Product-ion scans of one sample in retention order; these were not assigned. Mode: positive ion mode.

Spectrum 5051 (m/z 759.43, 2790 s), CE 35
strong (>30%): 465.24 535.32
medium (5-30%): 689.37

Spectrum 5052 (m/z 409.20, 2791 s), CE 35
strong (>30%): 353.17
medium (5-30%): 221.08
weak (<5%): 193.07 219.11 247.12 279.10 341.21

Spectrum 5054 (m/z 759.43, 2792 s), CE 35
strong (>30%): 465.26 535.32
medium (5-30%): 689.39

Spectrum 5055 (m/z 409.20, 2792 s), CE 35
strong (>30%): 353.17
medium (5-30%): 221.20
weak (<5%): 193.15 219.18 247.13 279.18 341.18

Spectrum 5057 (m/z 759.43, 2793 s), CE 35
strong (>30%): 465.26 535.29
medium (5-30%): 689.36

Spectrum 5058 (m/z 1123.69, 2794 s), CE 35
strong (>30%): 1065.63
medium (5-30%): 994.61 1105.66
weak (<5%): 1037.64 1066.61 1095.68

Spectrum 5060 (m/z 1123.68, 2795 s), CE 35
strong (>30%): 1065.62
medium (5-30%): 994.58 1105.66
weak (<5%): 1037.63 1066.62 1095.66

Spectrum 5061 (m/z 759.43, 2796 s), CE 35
strong (>30%): 465.25 535.31
medium (5-30%): 689.41

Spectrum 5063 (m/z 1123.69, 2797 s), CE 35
strong (>30%): 1065.59
medium (5-30%): 994.62 1105.64
weak (<5%): 1037.64 1066.71 1095.66

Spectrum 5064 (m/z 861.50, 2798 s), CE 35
strong (>30%): 775.41
medium (5-30%): 550.32 551.31 552.32 763.44 843.44
weak (<5%): 549.32 695.33

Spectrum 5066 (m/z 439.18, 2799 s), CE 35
strong (>30%): 383.15

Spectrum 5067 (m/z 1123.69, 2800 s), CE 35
strong (>30%): 1065.60
medium (5-30%): 994.60 1105.68
weak (<5%): 1037.58 1066.63 1095.65

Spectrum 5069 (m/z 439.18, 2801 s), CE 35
strong (>30%): 383.17

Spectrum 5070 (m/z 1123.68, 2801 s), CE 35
strong (>30%): 1065.63
medium (5-30%): 994.56 1105.63
weak (<5%): 1037.63 1066.64 1095.66

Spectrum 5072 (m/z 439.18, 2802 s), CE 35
strong (>30%): 383.15

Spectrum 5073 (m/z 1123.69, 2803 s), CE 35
strong (>30%): 1065.63
medium (5-30%): 994.62 1105.69
weak (<5%): 1037.61 1095.64

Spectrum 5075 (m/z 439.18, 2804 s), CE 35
strong (>30%): 383.16

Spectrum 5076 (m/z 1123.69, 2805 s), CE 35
strong (>30%): 1065.64
medium (5-30%): 994.60 1105.65
weak (<5%): 1037.65 1095.70

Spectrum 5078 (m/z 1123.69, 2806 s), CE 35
strong (>30%): 1065.63
medium (5-30%): 994.56 1105.68
weak (<5%): 1037.64 1095.63

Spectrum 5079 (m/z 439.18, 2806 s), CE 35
strong (>30%): 383.18

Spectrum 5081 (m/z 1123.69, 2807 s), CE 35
strong (>30%): 1065.62
medium (5-30%): 994.59 1105.64
weak (<5%): 1037.61 1066.61 1095.68

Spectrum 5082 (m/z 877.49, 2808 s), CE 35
strong (>30%): 791.34
medium (5-30%): 773.40 859.39
weak (<5%): 693.43

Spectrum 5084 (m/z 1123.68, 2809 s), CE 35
strong (>30%): 1065.63
medium (5-30%): 994.61 1105.67
weak (<5%): 1037.64 1066.60 1095.66

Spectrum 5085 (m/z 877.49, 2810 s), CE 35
strong (>30%): 791.35
medium (5-30%): 773.40 859.37
weak (<5%): 693.46

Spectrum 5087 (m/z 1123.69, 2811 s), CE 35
strong (>30%): 1065.59
medium (5-30%): 994.60 1105.65
weak (<5%): 1037.65

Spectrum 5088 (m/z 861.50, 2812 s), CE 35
strong (>30%): 775.40 843.40
medium (5-30%): 551.35 695.48 763.52
weak (<5%): 525.26 535.42 552.42 567.28 609.37 677.42 707.42 723.38 733.42

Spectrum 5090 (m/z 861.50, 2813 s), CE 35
strong (>30%): 775.42
medium (5-30%): 551.35 695.41 763.52 843.52
weak (<5%): 525.39 535.42 609.40 677.38 705.45 707.37 842.74

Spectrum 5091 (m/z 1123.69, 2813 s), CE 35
strong (>30%): 1065.59
medium (5-30%): 994.57 1105.65
weak (<5%): 1037.63 1066.63 1095.65

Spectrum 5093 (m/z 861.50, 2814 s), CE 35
strong (>30%): 775.41
medium (5-30%): 551.30 695.45 763.36 843.44
weak (<5%): 677.42

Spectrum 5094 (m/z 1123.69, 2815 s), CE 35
strong (>30%): 1065.63
medium (5-30%): 994.61 1105.66
weak (<5%): 1037.61 1066.61 1095.59

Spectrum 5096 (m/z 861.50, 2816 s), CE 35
strong (>30%): 775.44
medium (5-30%): 551.29 695.50 763.48 843.49
weak (<5%): 609.40 677.40

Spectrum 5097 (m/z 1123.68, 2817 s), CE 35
strong (>30%): 1065.62
medium (5-30%): 994.61 1105.66
weak (<5%): 1037.63 1066.64 1095.66

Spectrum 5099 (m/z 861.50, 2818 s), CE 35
strong (>30%): 775.41
medium (5-30%): 551.31 695.43 763.39 843.43
weak (<5%): 609.36 677.43 705.35

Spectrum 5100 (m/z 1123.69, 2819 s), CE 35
strong (>30%): 1065.64
medium (5-30%): 994.56 1105.66
weak (<5%): 1037.64 1095.61

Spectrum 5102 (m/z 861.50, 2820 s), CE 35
strong (>30%): 775.40
medium (5-30%): 551.29 695.44 763.41 843.47
weak (<5%): 677.42 705.39 723.38 733.54

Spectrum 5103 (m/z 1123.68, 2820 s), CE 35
strong (>30%): 1065.62
medium (5-30%): 994.61 1105.65
weak (<5%): 1037.62 1066.63 1095.63

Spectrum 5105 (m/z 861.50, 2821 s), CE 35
strong (>30%): 775.44
medium (5-30%): 551.31 695.41 763.46 843.45
weak (<5%): 677.48 705.38 733.44

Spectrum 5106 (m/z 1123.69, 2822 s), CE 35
strong (>30%): 1065.60
medium (5-30%): 994.57 1105.65
weak (<5%): 1037.62 1066.71 1095.64

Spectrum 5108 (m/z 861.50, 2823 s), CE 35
strong (>30%): 775.43
medium (5-30%): 551.33 695.44 733.44 763.43 843.45
weak (<5%): 705.39 749.38

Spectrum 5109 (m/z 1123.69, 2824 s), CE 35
strong (>30%): 1065.64
medium (5-30%): 994.59 1105.65
weak (<5%): 1037.65 1066.63 1095.66

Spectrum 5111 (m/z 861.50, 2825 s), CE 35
strong (>30%): 775.44 843.43
medium (5-30%): 551.30 733.43 763.40
weak (<5%): 695.55 705.35

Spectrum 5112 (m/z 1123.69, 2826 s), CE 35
strong (>30%): 1065.63
medium (5-30%): 994.57 1105.67
weak (<5%): 1037.62 1066.63 1095.65

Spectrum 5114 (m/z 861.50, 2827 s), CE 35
strong (>30%): 775.42 843.51
medium (5-30%): 551.29 733.43 763.47
weak (<5%): 681.49 695.41 705.54 842.75

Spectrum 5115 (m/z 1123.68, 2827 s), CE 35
strong (>30%): 1065.62
medium (5-30%): 994.59 1105.65
weak (<5%): 1037.66 1066.67 1095.64

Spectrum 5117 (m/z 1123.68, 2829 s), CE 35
strong (>30%): 1065.62
medium (5-30%): 994.59 1105.66
weak (<5%): 1037.60 1095.66

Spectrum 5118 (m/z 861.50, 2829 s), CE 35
strong (>30%): 551.32 775.43 843.51
medium (5-30%): 733.54 763.44 842.57
weak (<5%): 453.16 549.30 550.51 552.30 553.36 681.36 705.37 721.42 745.48 749.42

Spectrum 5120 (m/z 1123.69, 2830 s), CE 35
strong (>30%): 1065.64
medium (5-30%): 994.57 1105.65
weak (<5%): 1037.58 1095.57

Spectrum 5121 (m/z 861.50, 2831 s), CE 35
strong (>30%): 551.34 775.40 843.50
medium (5-30%): 549.33 550.47 552.33 681.53 733.42 763.47 842.46
weak (<5%): 453.21 553.30 663.37 699.57 705.40 721.55 749.50 762.64

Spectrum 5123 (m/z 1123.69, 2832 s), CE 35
strong (>30%): 1065.62
medium (5-30%): 994.60 1105.62
weak (<5%): 1037.65 1066.61 1095.61

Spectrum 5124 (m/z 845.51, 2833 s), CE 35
strong (>30%): 535.30 551.30
medium (5-30%): 453.26 465.23 733.43 747.40 775.47
weak (<5%): 439.22

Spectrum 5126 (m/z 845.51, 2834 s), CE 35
strong (>30%): 535.30 551.30
medium (5-30%): 453.29 465.29 747.41 775.40
weak (<5%): 439.32 733.43

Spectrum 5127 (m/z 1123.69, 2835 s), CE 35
strong (>30%): 1065.64
medium (5-30%): 994.59 1105.64
weak (<5%): 1037.62 1066.63 1095.67

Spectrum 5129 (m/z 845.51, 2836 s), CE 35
strong (>30%): 535.32 551.27
medium (5-30%): 453.28 465.30 733.42 747.44 775.43
weak (<5%): 439.26 552.34

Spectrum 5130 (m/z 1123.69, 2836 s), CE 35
strong (>30%): 1065.61
medium (5-30%): 994.62 1105.66
weak (<5%): 1037.62 1066.60 1095.64

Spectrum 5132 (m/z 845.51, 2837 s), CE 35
strong (>30%): 535.34 551.29
medium (5-30%): 453.23 465.26 534.58 552.28 747.43 775.45
weak (<5%): 439.28 533.33 733.58

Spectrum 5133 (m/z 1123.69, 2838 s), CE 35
strong (>30%): 1065.64
medium (5-30%): 994.61 1105.66
weak (<5%): 1037.63 1066.62 1095.65

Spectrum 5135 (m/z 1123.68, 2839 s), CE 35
strong (>30%): 1065.62
medium (5-30%): 994.61 1105.66
weak (<5%): 1037.64 1066.62 1095.60

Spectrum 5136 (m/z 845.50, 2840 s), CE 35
strong (>30%): 535.24 551.30
medium (5-30%): 453.27 465.27 552.36 733.44 747.44 775.42
weak (<5%): 439.22 533.33

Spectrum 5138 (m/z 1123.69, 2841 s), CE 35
strong (>30%): 1065.61
medium (5-30%): 994.60 1105.64
weak (<5%): 1037.64 1066.71 1095.68

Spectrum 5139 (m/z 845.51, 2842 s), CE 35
strong (>30%): 535.36 551.29
medium (5-30%): 453.23 465.26 533.32 534.34 552.29 733.52 747.40 775.42
weak (<5%): 439.20

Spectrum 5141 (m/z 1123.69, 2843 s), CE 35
strong (>30%): 1065.61
medium (5-30%): 994.61 1105.66
weak (<5%): 1037.64 1095.64

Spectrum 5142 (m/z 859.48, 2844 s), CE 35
strong (>30%): 551.25 773.40 841.46
medium (5-30%): 453.27 531.29 533.40 549.31 565.33 675.41 693.44 705.49 761.52
weak (<5%): 567.26 579.45 647.32 676.37 731.40

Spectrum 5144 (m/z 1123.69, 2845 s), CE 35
strong (>30%): 1065.63
medium (5-30%): 994.59 1105.67
weak (<5%): 1037.63 1066.66 1095.64

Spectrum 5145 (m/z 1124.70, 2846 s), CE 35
strong (>30%): 1065.63 1066.63
medium (5-30%): 994.60 995.63 1105.64 1106.63
weak (<5%): 1038.65 1095.67 1096.68

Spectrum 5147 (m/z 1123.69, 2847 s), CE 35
strong (>30%): 1065.64
medium (5-30%): 994.55 1105.66
weak (<5%): 1037.63 1066.61 1095.75

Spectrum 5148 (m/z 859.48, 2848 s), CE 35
strong (>30%): 773.39 841.46
medium (5-30%): 533.30 549.34 550.33 551.33 565.36 675.41 693.40 705.40 761.40
weak (<5%): 531.33 567.46 579.36 647.33 676.36 731.43

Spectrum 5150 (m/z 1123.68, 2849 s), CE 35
strong (>30%): 1065.63
medium (5-30%): 994.59 1105.63
weak (<5%): 1037.65 1066.62 1095.68

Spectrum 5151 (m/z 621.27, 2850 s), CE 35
strong (>30%): 561.30
medium (5-30%): 562.28 589.28 593.30
weak (<5%): 533.33

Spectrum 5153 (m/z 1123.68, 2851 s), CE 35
strong (>30%): 1065.63
medium (5-30%): 994.57 1105.66
weak (<5%): 1037.63 1066.67 1095.64

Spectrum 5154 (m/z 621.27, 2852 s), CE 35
strong (>30%): 561.28
medium (5-30%): 562.24 589.24 593.33
weak (<5%): 533.32

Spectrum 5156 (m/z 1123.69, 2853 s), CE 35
strong (>30%): 1065.60
medium (5-30%): 994.57 1105.65
weak (<5%): 1037.63 1066.59 1095.67

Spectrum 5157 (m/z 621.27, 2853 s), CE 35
strong (>30%): 561.31
medium (5-30%): 562.37 589.30 593.33
weak (<5%): 533.35

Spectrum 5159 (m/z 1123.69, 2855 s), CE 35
strong (>30%): 1065.63
medium (5-30%): 994.60 1105.66
weak (<5%): 1037.63 1066.69 1095.64

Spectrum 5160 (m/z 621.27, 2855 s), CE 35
strong (>30%): 561.33
medium (5-30%): 562.41 589.28 593.32
weak (<5%): 533.27

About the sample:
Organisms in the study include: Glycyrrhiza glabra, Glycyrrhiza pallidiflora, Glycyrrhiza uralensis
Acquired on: LTQ-FT (Thermo Fisher Scientific)
This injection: tissue: leaf; organism: Glycyrrhiza uralensis; isolate: KDRI2022_SE34_GU0001
Project: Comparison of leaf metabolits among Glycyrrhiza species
